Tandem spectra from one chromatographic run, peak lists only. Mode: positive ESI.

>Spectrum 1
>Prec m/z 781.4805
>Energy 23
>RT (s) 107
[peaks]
- 432.6935	1000
- 430.6962	955
- 490.6527	798
- 488.6561	664
- 548.6101	625
- 372.7374	450
- 550.6066	449
- 608.5648	445
- 434.6918	389
- 606.5699	300
- 374.7368	290
- 256.8210	262
- 546.6144	240
- 314.3387	191

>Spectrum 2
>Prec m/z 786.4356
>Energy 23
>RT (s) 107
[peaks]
- 434.6900	1000
- 432.6930	807
- 550.6077	738
- 552.6046	627
- 610.5640	405
- 490.6523	372
- 436.6869	351
- 256.8205	289
- 374.7351	284
- 258.8182	260
- 376.7337	191
- 316.7766	166
- 608.5670	153
- 372.7390	152

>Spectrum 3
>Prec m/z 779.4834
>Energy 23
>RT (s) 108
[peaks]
- 430.6968	1000
- 546.6132	600
- 490.6512	580
- 548.6112	421
- 428.6990	421
- 256.8212	415
- 488.6578	364
- 432.6943	360
- 372.7393	314
- 743.8705	240
- 774.9509	236
- 604.5703	234
- 644.6512	234
- 160.0126	230

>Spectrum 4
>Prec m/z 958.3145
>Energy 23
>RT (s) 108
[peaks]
- 548.6107	1000
- 666.5241	828
- 550.6096	661
- 608.5659	650
- 664.5284	494
- 784.4377	458
- 668.5219	428
- 606.5692	421
- 782.4412	344
- 546.6142	319
- 432.6944	314
- 430.6959	305
- 490.6508	266
- 724.4863	244

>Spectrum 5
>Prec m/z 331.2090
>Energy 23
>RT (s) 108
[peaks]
- 331.2088	1000
- 253.1307	9
- 228.9654	7
- 59.9120	6
- 129.0999	5

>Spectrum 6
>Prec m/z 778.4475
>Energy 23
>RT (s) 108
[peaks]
- 430.6956	1000
- 428.6990	913
- 488.6554	804
- 546.6133	776
- 486.6585	489
- 604.5734	422
- 370.7410	361
- 254.8233	358
- 372.7380	320
- 544.6169	309
- 312.7819	264
- 662.5305	183
- 602.5744	154
- 256.8217	119

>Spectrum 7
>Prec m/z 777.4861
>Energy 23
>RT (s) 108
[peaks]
- 428.6980	1000
- 372.7396	584
- 430.6965	520
- 228.9704	501
- 444.7792	459
- 430.3792	452
- 595.7572	427
- 91.1099	409
- 276.0247	398
- 465.5655	384
- 186.0050	383
- 380.7078	375
- 175.1372	372

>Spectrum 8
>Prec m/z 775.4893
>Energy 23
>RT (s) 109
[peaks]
- 428.7031	1000
- 120.3955	906
- 87.5900	866
- 242.1597	865
- 96.8479	833
- 190.5572	787
- 136.2772	785
- 220.6097	782
- 169.4848	764
- 281.0236	735

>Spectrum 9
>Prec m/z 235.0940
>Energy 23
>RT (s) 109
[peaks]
- 235.0939	1000
- 179.1065	21
- 228.9680	16
- 149.1325	11
- 71.0740	10

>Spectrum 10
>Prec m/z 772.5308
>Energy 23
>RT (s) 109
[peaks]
- 221.0853	1000
- 364.7271	867
- 80.9478	845
- 271.8193	675
- 155.9976	641
- 383.4612	608
- 88.9219	583

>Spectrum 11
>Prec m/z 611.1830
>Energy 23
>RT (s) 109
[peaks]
- 356.0700	1000
- 355.0695	792
- 202.0777	654
- 611.1849	182
- 256.8213	136
- 239.0953	108
- 258.8183	107
- 416.0355	96
- 474.2493	90
- 203.0830	88
- 300.1477	83
- 574.3885	83
- 300.0635	77
- 501.2683	76

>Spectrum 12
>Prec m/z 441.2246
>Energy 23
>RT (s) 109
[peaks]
- 441.2233	1000
- 143.3838	23
- 52.4427	21
- 59.7863	21
- 178.3263	20
- 414.1124	20
- 55.4971	20
- 121.5894	20
- 111.6823	20
- 59.1874	19
- 60.5681	19
- 64.5926	19
- 61.5984	19
- 83.5317	19

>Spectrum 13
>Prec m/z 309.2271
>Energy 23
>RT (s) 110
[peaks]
- 174.0585	1000
- 80.9479	355
- 69.8853	217
- 160.2002	210
- 171.0216	199

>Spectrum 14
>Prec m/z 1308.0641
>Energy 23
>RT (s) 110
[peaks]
- 782.4410	1000
- 784.4382	639
- 780.4438	516
- 786.4382	150
- 956.3159	149
- 778.4448	123
- 960.3104	81
- 958.3135	75
- 954.3204	72
- 1181.9121	54
- 1226.2091	52
- 1162.5242	50
- 200.0138	50
- 187.1376	50

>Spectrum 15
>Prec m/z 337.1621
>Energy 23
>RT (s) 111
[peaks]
- 337.1620	1000
- 304.9272	38
- 318.9425	38
- 228.9660	25
- 80.9479	18
- 330.1028	18
- 60.0858	17
- 170.9318	17
- 196.2474	16
- 180.9588	16
- 258.3152	16
- 156.9200	15
- 125.0594	15
- 120.0813	15

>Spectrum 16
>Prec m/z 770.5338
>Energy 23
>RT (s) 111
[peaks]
- 80.9480	1000
- 82.9449	810
- 85.0433	739
- 293.7005	735
- 110.0392	645

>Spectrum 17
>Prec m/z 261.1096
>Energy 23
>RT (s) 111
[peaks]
- 261.1097	1000
- 246.9758	50
- 243.1734	28
- 201.1647	20
- 57.0055	18

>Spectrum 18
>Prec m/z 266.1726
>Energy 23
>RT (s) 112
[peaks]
- 266.1724	1000
- 113.8839	7
- 192.8889	7
- 115.8731	6
- 153.0435	6
- 71.0637	6
- 170.0640	6

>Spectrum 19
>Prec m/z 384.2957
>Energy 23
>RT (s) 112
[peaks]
- 72.9160	1000
- 350.0853	898
- 303.3228	818
- 128.1603	773

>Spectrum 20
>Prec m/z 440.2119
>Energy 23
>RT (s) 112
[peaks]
- 440.2118	1000
- 228.9679	15
- 172.9029	10
- 117.0921	9
- 123.0242	9
- 317.2235	9
- 390.6982	9
- 121.1030	8

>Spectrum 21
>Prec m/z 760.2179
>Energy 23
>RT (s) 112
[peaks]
- 299.0611	1000
- 505.1073	543
- 431.0872	446
- 300.0625	432
- 281.0515	392
- 355.0705	392
- 429.0877	336
- 301.0588	330
- 504.1075	301
- 357.0674	264
- 149.0455	234
- 415.0391	196
- 361.0261	194
- 283.0471	189

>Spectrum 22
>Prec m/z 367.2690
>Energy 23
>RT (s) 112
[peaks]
- 160.0429	1000
- 80.9480	608
- 228.9704	488
- 337.2882	436
- 116.0653	416
- 320.1322	411

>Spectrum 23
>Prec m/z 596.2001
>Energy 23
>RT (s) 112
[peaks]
- 596.1995	1000
- 228.9631	7
- 536.2145	6
- 575.0579	5
- 310.3325	5
- 88.9409	5

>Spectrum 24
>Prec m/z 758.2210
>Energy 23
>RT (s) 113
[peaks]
- 299.0616	1000
- 503.1067	637
- 355.0694	555
- 429.0885	540
- 415.0354	470
- 281.0510	422
- 359.0280	328
- 239.0951	225
- 149.0452	184
- 221.0849	178
- 341.0186	144
- 549.0215	82
- 80.9478	77
- 369.1210	70

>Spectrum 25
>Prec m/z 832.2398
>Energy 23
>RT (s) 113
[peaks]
- 355.0700	1000
- 239.0957	378
- 429.0892	361
- 221.0847	267
- 281.0512	261
- 299.0628	253
- 202.0892	203
- 415.0364	202
- 228.9671	166
- 149.0453	141
- 526.9500	128
- 434.1685	126
- 267.2337	119
- 370.7395	117

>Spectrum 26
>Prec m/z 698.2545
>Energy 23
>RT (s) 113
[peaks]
- 295.1029	1000
- 503.2325	744
- 510.7332	731
- 100.1236	699
- 130.0696	655
- 197.9072	632
- 228.9675	615

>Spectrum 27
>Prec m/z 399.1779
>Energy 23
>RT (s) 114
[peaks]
- 399.1779	1000
- 202.0894	50
- 133.0706	26
- 112.8688	25
- 388.3118	25
- 149.1412	25
- 50.0027	23

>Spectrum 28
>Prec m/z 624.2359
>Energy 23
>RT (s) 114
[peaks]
- 228.9633	1000
- 397.2516	761
- 166.1599	759
- 354.9814	749
- 599.0294	742
- 470.1168	727
- 506.2931	711
- 137.1823	697
- 321.7446	679
- 93.9737	650

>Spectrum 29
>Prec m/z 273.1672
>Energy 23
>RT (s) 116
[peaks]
- 273.1671	1000
- 260.9914	14
- 62.9816	12
- 245.1898	8
- 167.1805	6
- 112.0062	6
- 270.9028	5
- 172.9251	5

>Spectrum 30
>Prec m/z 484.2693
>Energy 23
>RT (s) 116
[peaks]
- 484.2760	1000
- 337.1274	892
- 308.7634	648
- 228.9669	553
- 355.1359	551
- 330.0964	366
- 59.0492	357
- 117.0910	324
- 166.1506	318
- 281.1621	295
- 185.1285	292
- 57.9706	288
- 140.8735	277

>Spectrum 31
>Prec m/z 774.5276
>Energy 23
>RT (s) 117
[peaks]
- 424.6796	1000
- 426.6766	547
- 366.7212	544
- 542.5936	474
- 364.7222	372
- 540.6019	347
- 714.8688	284
- 643.8978	276
- 518.9533	276
- 505.8701	270
- 269.6993	250
- 179.1137	203

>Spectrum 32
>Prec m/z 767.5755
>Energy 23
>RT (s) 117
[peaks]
- 202.0892	1000
- 459.1833	537
- 383.9576	508
- 205.8602	476

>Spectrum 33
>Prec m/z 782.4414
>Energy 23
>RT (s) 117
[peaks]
- 432.6932	1000
- 548.6102	850
- 490.6521	792
- 430.6964	727
- 488.6542	419
- 550.6071	419
- 372.7375	334
- 606.5701	327
- 256.8207	298
- 546.6158	277
- 434.6889	263
- 374.7352	246
- 314.7797	233
- 608.5666	231

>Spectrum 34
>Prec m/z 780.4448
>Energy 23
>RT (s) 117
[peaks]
- 430.6966	1000
- 488.6554	761
- 548.6109	622
- 490.6525	509
- 432.6932	490
- 546.6160	477
- 372.7383	391
- 606.5695	345
- 428.7014	294
- 254.8245	249
- 314.7800	198
- 604.5718	197
- 370.7416	187
- 374.7360	184

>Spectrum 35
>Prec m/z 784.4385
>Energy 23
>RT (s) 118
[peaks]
- 432.6937	1000
- 490.6521	906
- 492.6508	829
- 550.6069	759
- 434.6911	677
- 548.6112	570
- 430.6976	493
- 374.7354	450
- 608.5665	359
- 552.6072	326
- 256.8211	244
- 488.6539	240
- 316.7783	231
- 610.5641	230

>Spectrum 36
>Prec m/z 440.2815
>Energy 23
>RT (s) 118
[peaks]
- 311.1294	1000
- 440.2804	111
- 310.1339	33
- 309.0543	29
- 131.0283	29
- 332.2775	28
- 104.0707	26
- 244.1253	25
- 122.9784	25
- 179.1584	24

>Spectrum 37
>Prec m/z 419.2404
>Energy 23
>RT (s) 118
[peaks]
- 419.2402	1000

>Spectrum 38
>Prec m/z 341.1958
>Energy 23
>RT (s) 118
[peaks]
- 341.1935	1000
- 202.0894	344
- 202.0659	309
- 62.9818	250
- 173.0966	246
- 111.9923	192
- 308.3141	188
- 114.9641	181

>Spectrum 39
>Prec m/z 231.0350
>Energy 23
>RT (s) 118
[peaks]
- 231.0349	1000
- 217.0194	982
- 187.0094	211
- 154.0261	194
- 62.9415	190

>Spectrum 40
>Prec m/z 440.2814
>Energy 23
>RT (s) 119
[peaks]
- 312.1338	1000
- 311.1302	840
- 256.9428	199
- 58.8943	198
- 400.2395	176

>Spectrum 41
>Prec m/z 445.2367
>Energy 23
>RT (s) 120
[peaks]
- 445.2366	1000
- 161.1823	13
- 371.9957	12
- 422.4694	12
- 190.0579	11
- 375.1249	11

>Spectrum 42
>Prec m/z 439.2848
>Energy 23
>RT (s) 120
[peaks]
- 310.1333	1000
- 424.9524	224
- 311.1294	124
- 132.8889	116
- 385.2988	113
- 193.9920	105
- 380.8816	103
- 67.9457	99

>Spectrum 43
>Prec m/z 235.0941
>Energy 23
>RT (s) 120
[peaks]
- 235.0939	1000
- 179.1065	43
- 221.1024	22
- 227.9850	21
- 127.0227	20
- 158.8779	20
- 89.9116	20
- 97.1243	19

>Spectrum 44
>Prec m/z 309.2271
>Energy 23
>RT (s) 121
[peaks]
- 80.9479	1000
- 82.9450	522
- 174.0588	467
- 250.8033	272
- 202.1178	247
- 119.0642	217

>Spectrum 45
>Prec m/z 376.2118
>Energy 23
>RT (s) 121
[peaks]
- 376.2153	1000
- 354.1839	895
- 84.0610	858
- 282.9247	847
- 131.8560	784
- 92.1145	780

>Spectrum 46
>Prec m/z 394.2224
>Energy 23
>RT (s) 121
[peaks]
- 202.0895	1000
- 348.6533	736
- 180.0846	554
- 183.8075	542
- 154.9631	525

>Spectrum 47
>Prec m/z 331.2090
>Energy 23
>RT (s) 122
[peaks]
- 331.2091	1000
- 69.9298	40
- 112.0913	38
- 88.9345	31
- 131.8268	30

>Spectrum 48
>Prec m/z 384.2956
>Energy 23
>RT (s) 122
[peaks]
- 202.0893	1000
- 368.9289	560
- 350.0066	515
- 178.0475	503

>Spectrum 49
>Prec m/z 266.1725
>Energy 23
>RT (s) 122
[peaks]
- 266.1718	1000
- 107.0490	70
- 235.0701	30
- 91.8802	27
- 179.8036	25
- 99.1257	24
- 54.0462	22

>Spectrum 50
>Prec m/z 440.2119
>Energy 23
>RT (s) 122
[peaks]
- 440.2116	1000
- 311.1297	691
- 149.0597	35
- 109.0146	26
- 376.6733	25
- 218.9977	23
- 62.0699	22

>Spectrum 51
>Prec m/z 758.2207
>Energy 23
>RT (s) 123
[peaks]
- 299.0616	1000
- 429.0891	723
- 503.1081	619
- 359.0280	488
- 281.0508	452
- 415.0366	449
- 355.0707	441
- 341.0191	185
- 221.0844	164
- 149.0450	144
- 239.0955	120
- 167.0558	85
- 225.0427	76
- 307.2701	68

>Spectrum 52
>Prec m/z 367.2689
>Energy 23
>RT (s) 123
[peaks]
- 80.9480	1000
- 309.1054	589
- 160.0432	566
- 309.0183	472
- 228.9701	403
- 80.0072	364
- 134.0908	325
- 250.9398	316
- 96.1130	302
- 66.0562	282

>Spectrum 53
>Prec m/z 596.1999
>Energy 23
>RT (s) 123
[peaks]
- 596.1995	1000
- 228.9697	12
- 103.2632	10
- 109.5101	10
- 277.8683	8

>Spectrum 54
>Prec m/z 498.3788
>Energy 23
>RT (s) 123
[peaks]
- 75.6522	1000
- 150.6916	938
- 108.3759	899
- 112.7438	884
- 165.7671	884
- 126.6769	843

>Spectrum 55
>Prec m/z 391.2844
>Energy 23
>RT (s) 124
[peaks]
- 278.1462	1000
- 308.9108	933
- 225.9374	916
- 297.9279	839
- 72.9670	837

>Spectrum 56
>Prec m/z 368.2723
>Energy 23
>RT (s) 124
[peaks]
- 355.7286	1000
- 57.0845	962
- 77.8711	923
- 121.8618	850
- 57.0262	817

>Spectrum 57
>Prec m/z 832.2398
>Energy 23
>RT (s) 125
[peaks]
- 355.0695	1000
- 299.0619	276
- 429.0892	228
- 415.0371	218
- 281.0514	192
- 221.0850	147
- 133.0860	139
- 759.2014	101
- 286.2077	99
- 177.1127	98
- 258.2458	98
- 239.0446	95
- 248.7863	93
- 182.9268	92

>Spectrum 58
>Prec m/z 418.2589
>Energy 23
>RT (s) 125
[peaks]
- 228.9650	1000
- 80.9480	812
- 51.9560	578
- 329.2134	572
- 160.2026	532
- 268.9360	515
- 321.9806	506
- 278.0749	505
- 322.8151	495
- 323.3441	489
- 185.0496	453

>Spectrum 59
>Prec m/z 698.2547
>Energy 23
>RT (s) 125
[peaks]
- 295.1026	1000
- 576.6428	795
- 90.8847	775
- 485.2900	759
- 160.0506	753
- 551.3700	736

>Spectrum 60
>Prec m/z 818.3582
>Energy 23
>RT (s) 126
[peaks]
- 113.0596	1000
- 202.0778	386
- 729.3077	123
- 173.0965	120
- 236.9363	54
- 102.9864	53
- 373.8754	53
- 592.9214	52
- 383.7004	51
- 144.8503	50
- 85.8824	47
- 149.0168	43

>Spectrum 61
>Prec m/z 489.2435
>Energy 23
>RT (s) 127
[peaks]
- 489.2415	1000
- 202.0895	110
- 228.9683	70
- 78.9650	53
- 157.1103	51

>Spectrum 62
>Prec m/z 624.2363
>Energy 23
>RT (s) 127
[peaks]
- 202.0894	1000
- 366.7829	524
- 76.9858	523
- 168.0174	517
- 84.9467	513
- 514.6292	508
- 353.8181	497
- 86.0054	483
- 424.3840	477
- 297.2584	436
- 222.2690	401

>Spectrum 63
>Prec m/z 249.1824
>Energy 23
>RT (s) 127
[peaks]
- 249.1832	1000
- 202.0658	55
- 231.1743	34
- 228.9631	34
- 80.9477	34
- 219.8745	29
- 92.0644	26

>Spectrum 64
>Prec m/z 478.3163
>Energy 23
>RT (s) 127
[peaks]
- 80.9480	1000
- 148.8599	641
- 349.1749	605
- 214.8524	555

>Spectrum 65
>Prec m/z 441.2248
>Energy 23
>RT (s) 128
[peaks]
- 441.2216	1000
- 312.1331	116
- 202.0895	72
- 311.1292	65
- 312.9898	39

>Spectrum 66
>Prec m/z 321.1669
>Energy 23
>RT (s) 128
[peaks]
- 321.1671	1000
- 80.9478	54
- 146.0506	28

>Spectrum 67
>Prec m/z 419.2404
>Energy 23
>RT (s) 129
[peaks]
- 419.2401	1000

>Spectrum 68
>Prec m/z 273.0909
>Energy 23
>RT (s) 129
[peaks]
- 273.0908	1000
- 193.2188	42

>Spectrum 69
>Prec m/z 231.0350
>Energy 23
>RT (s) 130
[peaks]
- 231.0349	1000
- 217.0190	541
- 99.9245	412
- 213.1646	382
- 113.1055	370
- 156.1542	362
- 89.9286	344
- 181.0884	329
- 212.2149	325
- 81.0760	316

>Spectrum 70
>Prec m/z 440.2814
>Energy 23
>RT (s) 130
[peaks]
- 311.1295	1000
- 440.2818	117
- 304.2113	49
- 394.2971	48
- 162.0083	47
- 239.1270	43
- 110.9976	43
- 310.1332	43
- 189.9914	42
- 384.1061	42
- 307.9410	39
- 103.1400	37

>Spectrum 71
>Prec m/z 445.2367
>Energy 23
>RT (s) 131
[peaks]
- 445.2367	1000
- 429.0902	20
- 384.8868	17
- 206.0557	16
- 228.9667	15

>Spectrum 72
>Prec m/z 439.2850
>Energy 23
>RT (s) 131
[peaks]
- 310.1339	1000
- 80.9480	366
- 424.9511	287
- 439.2880	230
- 419.4968	197
- 103.9479	197
- 61.0777	196
- 299.8789	194
- 124.0314	186
- 159.1721	180

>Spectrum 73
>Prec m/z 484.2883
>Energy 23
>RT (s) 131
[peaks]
- 337.1272	1000
- 355.1376	739
- 202.0894	476
- 202.0659	455
- 80.9477	353
- 211.1859	286
- 150.1561	271
- 361.2615	252
- 64.0461	252
- 156.8629	251
- 100.8694	250
- 59.0491	240
- 70.8918	229
- 73.0898	229

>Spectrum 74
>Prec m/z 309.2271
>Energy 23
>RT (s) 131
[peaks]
- 80.9480	1000
- 174.0584	493
- 107.8867	329
- 55.0002	299
- 126.1266	271

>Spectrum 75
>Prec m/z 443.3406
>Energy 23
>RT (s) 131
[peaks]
- 161.2045	1000
- 303.2803	973
- 72.8747	959
- 307.1151	922

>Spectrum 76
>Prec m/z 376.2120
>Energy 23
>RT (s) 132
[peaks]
- 202.0894	1000
- 164.1640	694
- 336.1563	672
- 63.9977	605
- 67.0251	561
- 262.9629	541
- 57.8927	526

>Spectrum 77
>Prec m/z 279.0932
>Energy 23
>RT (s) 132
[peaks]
- 279.0933	1000
- 92.9670	40
- 62.9521	38

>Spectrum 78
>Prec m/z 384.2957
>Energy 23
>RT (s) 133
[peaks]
- 202.0895	1000
- 326.0771	502
- 148.6618	493
- 181.2451	430
- 215.4060	425

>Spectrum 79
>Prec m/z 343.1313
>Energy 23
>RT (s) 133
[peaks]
- 343.1301	1000
- 240.2319	278
- 202.0894	82
- 228.9690	58
- 290.7500	47
- 332.3904	44
- 173.8653	40

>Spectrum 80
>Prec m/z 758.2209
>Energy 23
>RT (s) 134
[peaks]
- 299.0613	1000
- 429.0879	721
- 503.1074	656
- 415.0364	422
- 355.0703	408
- 359.0279	371
- 281.0507	361
- 239.0950	263
- 295.1039	162
- 221.0850	130
- 341.0188	124
- 225.0428	119
- 758.2261	113
- 80.9480	106

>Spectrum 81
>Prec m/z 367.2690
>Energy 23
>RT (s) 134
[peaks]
- 176.1433	1000
- 190.0865	504
- 294.1854	365
- 322.1797	265
- 202.0659	73
- 263.3103	46
- 90.9066	44
- 99.0514	43
- 80.9479	40
- 122.0785	39
- 144.1457	37
- 87.8690	36
- 234.2582	32

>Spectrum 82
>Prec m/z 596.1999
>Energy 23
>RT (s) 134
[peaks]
- 596.1993	1000
- 65.9895	19
- 121.9147	18
- 243.7406	18
- 105.9353	17

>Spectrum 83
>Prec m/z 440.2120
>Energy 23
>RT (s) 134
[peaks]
- 440.2116	1000
- 311.1294	550
- 281.1036	35
- 419.9001	34
- 281.8531	32
- 75.9080	32
- 150.1326	30

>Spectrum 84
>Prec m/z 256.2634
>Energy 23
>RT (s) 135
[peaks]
- 256.2632	1000

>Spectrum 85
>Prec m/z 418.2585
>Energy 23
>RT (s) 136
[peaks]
- 202.0894	1000
- 80.9479	633
- 67.9421	596
- 141.9180	530
- 68.9268	508
- 94.9142	502
- 280.1406	484
- 337.7087	481
- 81.0821	471

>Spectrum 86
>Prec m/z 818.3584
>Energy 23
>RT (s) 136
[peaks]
- 113.0596	1000
- 729.3049	150
- 202.0893	118
- 437.2548	93
- 597.7833	78
- 589.9191	77
- 608.6340	74
- 236.2593	73
- 173.0957	70
- 213.2163	69
- 203.0712	64

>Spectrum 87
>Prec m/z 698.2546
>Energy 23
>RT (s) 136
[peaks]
- 202.0894	1000
- 369.1233	952
- 90.0486	740
- 575.1545	685
- 281.7993	679
- 295.1042	638
- 443.6685	636
- 459.7587	574

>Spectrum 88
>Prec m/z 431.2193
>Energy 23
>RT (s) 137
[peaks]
- 431.2188	1000
- 361.0267	76
- 165.1353	67
- 209.7670	61
- 428.4712	58
- 87.8992	53
- 66.9131	52
- 79.1049	51
- 224.9819	49

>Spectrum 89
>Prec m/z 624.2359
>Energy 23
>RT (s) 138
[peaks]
- 80.9479	1000
- 93.0325	670
- 93.9337	613
- 149.1751	581

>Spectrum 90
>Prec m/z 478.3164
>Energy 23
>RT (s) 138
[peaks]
- 80.9479	1000
- 66.9153	741
- 131.0963	707
- 240.8111	693
- 118.9652	682
- 210.7859	679
- 248.9701	615

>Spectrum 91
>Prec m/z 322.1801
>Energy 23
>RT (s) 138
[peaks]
- 322.1805	1000
- 294.1862	51
- 202.0894	47
- 81.0183	30
- 170.9799	25
- 223.9859	25
- 76.9945	24
- 194.8988	23
- 96.9190	22

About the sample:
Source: Homo sapiens
Instrument: Thermo Orbitrap Exploris 240
Preparation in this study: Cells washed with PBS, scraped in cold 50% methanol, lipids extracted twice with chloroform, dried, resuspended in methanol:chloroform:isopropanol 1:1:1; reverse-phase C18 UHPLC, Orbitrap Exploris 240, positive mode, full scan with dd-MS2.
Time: 24 hours post infection
Strain: HFF-hTERT fibroblasts
Treatment: mock infection
Material: cultured fibroblast cells
Run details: infection status: Uninfected
Study: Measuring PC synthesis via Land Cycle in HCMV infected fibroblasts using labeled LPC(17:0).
